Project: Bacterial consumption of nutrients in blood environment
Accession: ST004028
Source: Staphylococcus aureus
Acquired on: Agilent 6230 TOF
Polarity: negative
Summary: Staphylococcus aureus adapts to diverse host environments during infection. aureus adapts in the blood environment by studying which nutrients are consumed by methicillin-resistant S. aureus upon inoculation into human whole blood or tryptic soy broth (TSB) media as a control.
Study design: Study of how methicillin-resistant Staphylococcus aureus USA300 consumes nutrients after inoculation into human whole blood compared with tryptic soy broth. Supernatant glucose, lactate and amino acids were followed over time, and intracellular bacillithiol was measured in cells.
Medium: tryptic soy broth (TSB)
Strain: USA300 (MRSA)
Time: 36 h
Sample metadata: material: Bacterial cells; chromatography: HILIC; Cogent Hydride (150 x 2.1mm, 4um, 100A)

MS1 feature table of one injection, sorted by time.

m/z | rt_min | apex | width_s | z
136.972 | 2.99 | 1.7e4 | 105 | -
271.991 | 2.99 | 1.6e4 | 44 | -
124.954 | 2.99 | 1.4e4 | 97 | -
295.014 | 2.99 | 1.4e4 | 10 | -
689.216 | 2.99 | 1.2e4 | 18 | -
516.142 | 2.99 | 7.8e3 | 13 | -
644.284 | 2.99 | 7.4e3 | 15 | -
244.065 | 2.99 | 7.0e3 | 12 | -
165.025 | 2.99 | 6.7e3 | 14 | -
445.099 | 2.99 | 6.1e3 | 10 | -
580.199 | 3.01 | 1.4e4 | 19 | -
504.151 | 3.01 | 6.8e3 | 13 | -
496.139 | 3.01 | 6.6e3 | 13 | -
298.044 | 3.02 | 2.8e4 | 11 | -
219.044 | 3.02 | 2.2e4 | 13 | -
526.133 | 3.02 | 9.1e3 | 25 | -
496.238 | 3.02 | 8.7e3 | 16 | -
495.100 | 3.02 | 6.8e3 | 6 | -
627.216 | 3.02 | 6.3e3 | 15 | -
356.003 | 3.02 | 6.1e3 | 9 | -
269.961 | 3.02 | 5.9e3 | 22 | -
914.308 | 3.02 | 5.9e3 | 9 | -
236.044 | 3.04 | 2.3e4 | 12 | -
809.175 | 3.04 | 7.7e3 | 15 | -
79.957 | 3.04 | 7.2e3 | 59 | -
171.064 | 3.04 | 6.7e3 | 100 | -
541.165 | 3.04 | 6.1e3 | 6 | -
659.952 | 3.06 | 2.1e4 | 18 | -
200.065 | 3.06 | 9.2e3 | 8 | -
545.118 | 3.06 | 8.7e3 | 9 | -
571.238 | 3.06 | 8.1e3 | 14 | -
418.004 | 3.06 | 7.9e3 | 9 | -
290.084 | 3.06 | 7.0e3 | 17 | -
397.086 | 3.06 | 5.9e3 | 11 | -
81.978 | 3.07 | 4.1e4 | 55 | -
234.988 | 3.07 | 3.5e4 | 108 | -
441.099 | 3.07 | 2.8e4 | 10 | -
539.993 | 3.07 | 2.5e4 | 16 | -
137.967 | 3.07 | 2.4e4 | 113 | -
443.029 | 3.07 | 2.3e4 | 9 | -
561.975 | 3.07 | 2.0e4 | 22 | -
564.207 | 3.07 | 1.7e4 | 13 | -
423.145 | 3.07 | 1.1e4 | 18 | -
779.913 | 3.07 | 1.0e4 | 18 | -
350.039 | 3.07 | 9.4e3 | 13 | -
388.072 | 3.07 | 8.5e3 | 8 | -
496.143 | 3.07 | 7.4e3 | 15 | -
297.077 | 3.07 | 6.8e3 | 20 | -
314.054 | 3.07 | 6.6e3 | 27 | -
596.184 | 3.07 | 6.4e3 | 7 | -
581.201 | 3.07 | 6.3e3 | 21 | -
689.088 | 3.11 | 7.5e3 | 16 | -
542.143 | 3.11 | 6.8e3 | 12 | -
479.116 | 3.12 | 3.9e4 | 35 | -
441.091 | 3.12 | 3.0e4 | 11 | -
482.221 | 3.12 | 2.6e4 | 17 | -
455.105 | 3.12 | 1.7e4 | 9 | -
681.935 | 3.12 | 1.4e4 | 19 | -
466.228 | 3.12 | 1.4e4 | 15 | 1
457.096 | 3.12 | 1.3e4 | 25 | -
456.845 | 3.12 | 1.3e4 | 47 | -
426.116 | 3.12 | 1.2e4 | 15 | -
583.957 | 3.12 | 1.2e4 | 23 | -
518.199 | 3.12 | 1.1e4 | 25 | -
434.143 | 3.12 | 1.0e4 | 16 | -
703.916 | 3.12 | 9.4e3 | 26 | -
275.066 | 3.12 | 9.3e3 | 15 | -
509.093 | 3.12 | 8.6e3 | 10 | -
181.023 | 3.12 | 8.4e3 | 34 | -
412.029 | 3.12 | 7.8e3 | 25 | -
523.093 | 3.12 | 7.7e3 | 13 | -
501.125 | 3.12 | 7.7e3 | 23 | -
541.174 | 3.12 | 7.7e3 | 6 | -
362.028 | 3.12 | 7.5e3 | 30 | -
801.894 | 3.12 | 7.2e3 | 20 | -
596.177 | 3.12 | 6.7e3 | 17 | -
565.216 | 3.12 | 6.3e3 | 13 | -
568.179 | 3.12 | 5.7e3 | 11 | -
540.154 | 3.14 | 1.5e4 | 29 | -
471.108 | 3.14 | 1.2e4 | 23 | -
509.086 | 3.14 | 9.5e3 | 10 | -
402.001 | 3.14 | 8.9e3 | 32 | -
264.059 | 3.14 | 7.2e3 | 12 | -
701.204 | 3.14 | 6.9e3 | 11 | -
672.186 | 3.14 | 5.9e3 | 5 | -
154.966 | 3.16 | 1.6e4 | 83 | -
906.456 | 3.16 | 8.3e3 | 21 | -
959.987 | 3.16 | 6.7e3 | 71 | -
469.104 | 3.16 | 6.0e3 | 6 | -
512.111 | 3.17 | 1.0e4 | 21 | -
556.144 | 3.17 | 7.3e3 | 33 | -
413.101 | 3.17 | 7.1e3 | 7 | -
653.307 | 3.17 | 7.0e3 | 7 | -
428.146 | 3.17 | 6.9e3 | 9 | -
269.128 | 3.17 | 6.4e3 | 29 | -
336.886 | 3.19 | 1.8e4 | 51 | -
567.186 | 3.19 | 1.5e4 | 13 | -
464.000 | 3.19 | 1.4e4 | 23 | -
828.231 | 3.19 | 1.1e4 | 27 | 1
603.245 | 3.19 | 1.0e4 | 7 | -
